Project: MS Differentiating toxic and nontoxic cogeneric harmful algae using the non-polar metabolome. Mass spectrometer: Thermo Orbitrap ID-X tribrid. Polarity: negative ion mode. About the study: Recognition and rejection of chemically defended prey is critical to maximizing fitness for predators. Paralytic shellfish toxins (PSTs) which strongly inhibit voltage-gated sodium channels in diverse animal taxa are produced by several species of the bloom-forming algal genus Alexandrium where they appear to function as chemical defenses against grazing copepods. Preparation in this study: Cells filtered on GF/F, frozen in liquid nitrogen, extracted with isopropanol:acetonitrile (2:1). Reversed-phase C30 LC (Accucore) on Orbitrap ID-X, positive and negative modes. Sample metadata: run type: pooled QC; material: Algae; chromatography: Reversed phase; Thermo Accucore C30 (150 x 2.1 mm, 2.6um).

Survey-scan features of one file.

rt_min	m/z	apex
3.53	1366.976	4.6e5
3.53	1386.981	1.8e5
3.53	877.580	1.7e5
3.53	620.489	1.6e5
3.53	1557.991	1.6e5
3.53	199.805	1.2e5
3.53	891.530	1.1e5
3.54	957.580	7.0e5
3.55	794.506	6.6e5
3.55	1625.101	3.6e5
3.55	566.523	1.8e5
3.55	1843.139	1.2e5
3.56	933.539	2.6e5
3.56	639.438	2.2e5
3.56	811.464	2.1e5
3.56	734.483	1.9e5
3.56	975.533	1.8e5
3.56	794.542	1.8e5
3.56	625.422	1.8e5
3.56	839.532	1.8e5
3.56	1495.060	1.4e5
3.56	1003.564	1.3e5
3.57	869.543	4.5e5
3.57	972.603	2.9e5
3.57	638.483	2.5e5
3.57	1981.263	1.3e5
3.58	1764.234	2.1e5
3.58	894.588	1.8e5
3.59	314.078	4.0e5
3.59	1634.191	3.4e5
3.59	654.477	2.1e5
3.60	637.479	6.5e5
3.60	165.041	6.2e5
3.60	223.029	3.9e5
3.60	240.060	1.9e5
3.60	387.097	1.6e5
3.60	766.524	1.4e5
3.60	1050.152	1.2e5
3.60	1504.151	1.2e5
3.60	941.207	1.1e5
3.60	731.487	4.8e5
3.60	842.562	2.3e5
3.60	1019.222	2.1e5
3.60	764.545	1.2e5
3.60	297.047	1.2e5
3.62	949.507	1.1e5
3.62	930.632	1.1e5
3.63	727.516	2.3e5
3.64	701.500	4.4e5
3.64	837.498	4.0e5
3.64	804.584	2.5e5
3.64	971.554	1.7e5
3.64	869.557	1.3e5
3.64	523.511	1.3e5
3.64	1149.735	1.2e5
3.65	864.546	3.5e5
3.65	800.589	3.4e5
3.65	999.498	3.2e5
3.65	591.535	2.0e5
3.65	905.544	2.0e5
3.65	697.449	1.9e5
3.65	759.482	1.9e5
3.65	910.536	1.5e5
3.65	883.489	1.5e5
3.65	789.529	1.4e5
3.65	519.027	1.3e5
3.65	1617.140	1.2e5
3.65	691.479	1.2e5
3.65	669.495	1.1e5
3.65	635.525	1.1e5
3.65	659.444	1.1e5
3.66	551.506	7.1e5
3.66	565.520	4.6e5
3.66	1017.577	4.4e5
3.66	577.520	3.3e5
3.66	1259.702	3.1e5
3.66	633.429	3.1e5
3.66	679.458	3.1e5
3.66	696.542	2.9e5
3.66	933.568	2.4e5
3.66	997.518	2.0e5
3.66	806.543	1.6e5
3.66	709.501	1.6e5
3.67	595.530	4.0e5
3.67	917.546	4.0e5
3.67	609.546	2.9e5
3.67	722.469	2.8e5
3.67	786.530	2.4e5
3.67	662.500	2.4e5
3.67	660.461	2.1e5
3.67	647.453	1.9e5
3.67	705.371	1.8e5
3.67	467.423	1.5e5
3.67	826.533	1.3e5
3.67	551.469	1.1e5
3.68	867.530	6.1e5
3.68	919.558	4.1e5
3.68	481.427	3.4e5
3.68	621.521	2.2e5
3.68	425.400	2.1e5
